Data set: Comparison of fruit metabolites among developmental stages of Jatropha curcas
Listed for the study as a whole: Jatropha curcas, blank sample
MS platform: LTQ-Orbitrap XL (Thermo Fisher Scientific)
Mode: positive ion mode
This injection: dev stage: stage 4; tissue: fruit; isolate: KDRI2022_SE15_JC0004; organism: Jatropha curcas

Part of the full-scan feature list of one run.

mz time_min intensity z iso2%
121.122 8.48 2.8e6 - -
102.091 8.52 2.9e6 - -
102.091 8.58 3.0e6 - -
158.003 8.68 7.9e5 - -
256.129 8.68 7.8e5 1 -
175.024 8.74 1.0e6 - -
102.091 8.77 2.9e6 - -
121.122 8.77 2.9e6 - -
145.050 8.77 1.4e6 - -
102.091 8.82 2.6e6 - -
175.024 8.88 3.5e6 - -
102.091 8.91 2.5e6 - -
308.021 8.97 9.2e5 2 -
102.091 9.00 3.0e6 - -
215.016 9.00 1.9e6 1 1
145.050 9.00 1.3e6 - -
210.061 9.03 1.3e7 1 2
193.034 9.03 5.9e6 1 2
230.990 9.03 5.5e6 1 7
409.019 9.03 5.4e6 1 3
175.024 9.03 4.0e6 1 1
147.029 9.03 7.8e5 1 -
385.061 9.03 7.3e5 1 -
238.092 9.03 6.4e5 - -
404.035 9.03 5.6e5 2 -
601.047 9.06 9.0e5 1 5
121.122 9.12 2.7e6 - -
144.102 9.12 5.6e5 - -
102.091 9.15 3.0e6 - -
102.091 9.21 2.9e6 - -
121.122 9.24 2.7e6 - -
262.998 9.24 9.6e5 - -
144.102 9.27 1.5e6 1 -
158.003 9.42 9.4e5 1 -
102.091 9.45 3.0e6 - -
811.418 9.45 1.2e6 - -
103.112 9.45 1.1e6 1 -
121.122 9.48 3.2e6 1 1
121.122 9.55 3.4e6 1 1
136.062 9.58 1.5e7 1 -
103.112 9.58 1.1e6 - -
175.024 9.61 1.6e6 - -
332.562 9.61 7.6e5 - -
135.065 9.61 6.4e5 - -
222.061 9.64 1.2e6 1 -
265.092 9.64 8.9e5 1 -
210.061 9.69 1.4e7 1 2
193.034 9.69 6.4e6 1 1
230.990 9.69 4.2e6 1 6
215.016 9.69 1.9e6 1 -
601.047 9.69 7.9e5 1 4
147.029 9.69 7.4e5 1 -
238.092 9.69 6.7e5 1 -
409.019 9.72 5.0e6 1 3
308.021 9.72 7.6e5 2 -
385.061 9.72 7.0e5 1 -
102.091 9.81 3.3e6 - -
158.003 9.87 1.1e6 - -
162.076 9.87 8.7e5 1 -
188.128 9.87 6.4e5 1 -
102.091 9.97 2.8e6 - -
145.050 9.97 1.2e6 - -
256.129 9.97 1.0e6 1 -
130.050 10.10 2.8e6 1 1
332.134 10.20 1.0e6 1 -
158.003 10.26 1.4e6 - -
102.091 10.29 3.3e6 - -
145.050 10.33 1.1e6 - -
158.003 10.39 1.4e6 - -
102.091 10.46 3.2e6 - -
121.122 10.49 3.1e6 - -
130.050 10.49 2.4e6 - -
145.050 10.49 1.2e6 - -
307.083 10.55 7.6e5 2 -
121.122 10.68 2.8e6 - -
158.003 10.75 1.4e6 - -
102.091 10.78 2.9e6 - -
158.003 10.81 1.3e6 - -
145.050 10.81 9.2e5 - -
102.091 10.84 3.1e6 - -
810.415 10.84 3.1e6 2 -
121.122 10.84 2.9e6 - -
103.112 10.84 1.0e6 - -
177.034 10.84 5.7e5 - -
177.034 10.97 5.4e5 - -
121.122 11.07 2.9e6 - -
103.112 11.07 1.0e6 - -
158.003 11.14 1.5e6 - -
103.112 11.17 9.9e5 - -
102.091 11.34 3.3e6 - -
103.112 11.34 9.8e5 - -
177.034 11.34 5.8e5 - -
132.102 11.37 6.9e5 - -
102.091 11.50 2.6e6 - -
158.003 11.54 1.4e6 - -
221.092 11.54 1.0e6 1 -
145.050 11.54 1.0e6 - -
103.112 11.57 7.9e5 - -
121.122 11.60 2.3e6 - -
245.077 11.63 7.7e5 1 4
